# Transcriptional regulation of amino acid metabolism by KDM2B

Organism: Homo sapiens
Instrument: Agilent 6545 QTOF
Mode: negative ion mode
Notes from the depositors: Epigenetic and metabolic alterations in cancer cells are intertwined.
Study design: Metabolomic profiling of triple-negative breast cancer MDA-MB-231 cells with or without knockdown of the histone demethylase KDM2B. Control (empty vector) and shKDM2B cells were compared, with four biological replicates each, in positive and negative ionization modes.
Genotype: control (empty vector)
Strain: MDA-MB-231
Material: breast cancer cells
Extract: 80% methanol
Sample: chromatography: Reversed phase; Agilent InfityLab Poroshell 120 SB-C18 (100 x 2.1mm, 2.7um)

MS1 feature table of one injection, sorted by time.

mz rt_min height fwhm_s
167.0198 1.76 1.7e6 4
520.0860 1.76 6.6e5 4
303.0331 1.76 5.2e5 4
289.0371 1.76 3.9e5 4
191.0191 1.77 5.6e7 6
111.0074 1.77 1.7e6 6
527.9708 1.77 7.1e5 12
248.9784 1.78 1.4e6 6
405.0286 1.78 1.1e6 4
259.0067 1.78 7.0e5 6
270.9602 1.78 4.9e5 5
94.9235 1.83 5.1e5 10
168.0658 1.84 1.5e6 4
481.9775 1.84 7.5e5 36
92.9265 1.84 6.9e5 10
102.9553 1.86 6.1e5 9
490.1107 1.87 9.7e5 5
468.1294 1.88 9.8e6 6
290.0886 1.90 2.9e6 7
521.9840 1.90 1.1e6 59
196.0221 1.92 2.0e6 9
185.9928 1.92 1.9e6 9
424.0835 1.92 5.7e5 10
128.0340 1.94 2.3e8 6
257.0782 1.94 1.9e7 4
279.0596 1.94 9.3e6 5
164.0108 1.94 2.0e6 7
226.0114 1.94 1.9e6 6
430.0834 1.94 7.6e5 5
166.0080 1.94 6.8e5 7
247.9939 1.94 6.5e5 6
232.0266 1.95 5.4e5 6
174.0395 1.95 5.0e5 6
195.8100 1.96 8.5e5 7
290.8740 1.96 6.4e5 8
173.0081 1.97 2.5e6 4
197.8069 1.97 9.3e5 7
187.9899 1.97 6.6e5 8
422.0881 1.98 1.6e7 9
444.0699 1.98 2.2e6 9
288.8765 1.98 7.0e5 8
160.0605 2.01 1.9e6 4
378.0980 2.03 6.1e5 4
217.1186 2.04 2.1e6 4
148.9512 2.04 3.9e5 6
611.1448 2.07 2.7e7 5
633.1259 2.07 2.4e6 6
188.0553 2.08 7.7e7 6
377.1202 2.08 1.8e6 4
115.0023 2.08 1.5e6 6
144.0654 2.08 1.1e6 6
256.0433 2.08 7.8e5 6
399.1015 2.08 6.9e5 4
170.0448 2.08 6.6e5 6
318.0768 2.09 2.0e6 5
246.0147 2.09 6.5e5 7
208.0280 2.11 8.2e5 6
432.1252 2.12 3.9e5 4
180.0656 2.13 1.4e7 4
383.1231 2.13 1.5e6 4
289.0673 2.13 1.4e6 4
279.0385 2.13 1.4e6 4
243.0620 2.13 1.2e6 4
361.1405 2.13 1.0e6 4
151.0250 2.13 7.1e5 4
196.0605 2.13 4.4e5 4
248.0540 2.14 1.1e6 6
238.0246 2.14 5.4e5 6
320.0622 2.15 3.1e7 5
302.0520 2.15 3.5e6 5
342.0444 2.15 2.5e6 6
435.1185 2.15 1.1e6 5
240.0508 2.15 4.3e5 5
160.0605 2.16 5.5e5 5
641.1335 2.16 4.6e5 4
117.0179 2.18 1.1e7 5
260.0237 2.18 5.0e5 6
218.0663 2.20 3.0e6 6
303.0839 2.25 3.8e6 6
197.8071 2.27 2.0e6 6
195.8100 2.27 1.6e6 6
190.9277 2.27 3.9e5 8
320.0920 2.33 5.9e6 5
773.1970 2.33 6.0e5 5
342.0743 2.33 4.6e5 5
88.0389 2.35 6.8e5 5
257.0780 2.35 4.3e5 4
130.0496 2.36 6.6e6 5
383.1144 2.44 3.6e6 4
419.0916 2.44 6.5e5 4
197.8069 2.46 1.3e6 5
195.8100 2.46 1.1e6 5
190.9277 2.46 4.1e5 6
159.0096 2.51 4.6e5 139
130.0862 2.52 2.3e6 5
175.0408 2.52 4.2e5 41
218.0663 2.53 2.1e6 4
276.0173 2.53 4.5e5 7
200.0556 2.53 4.3e5 4
190.0711 2.58 6.1e5 5
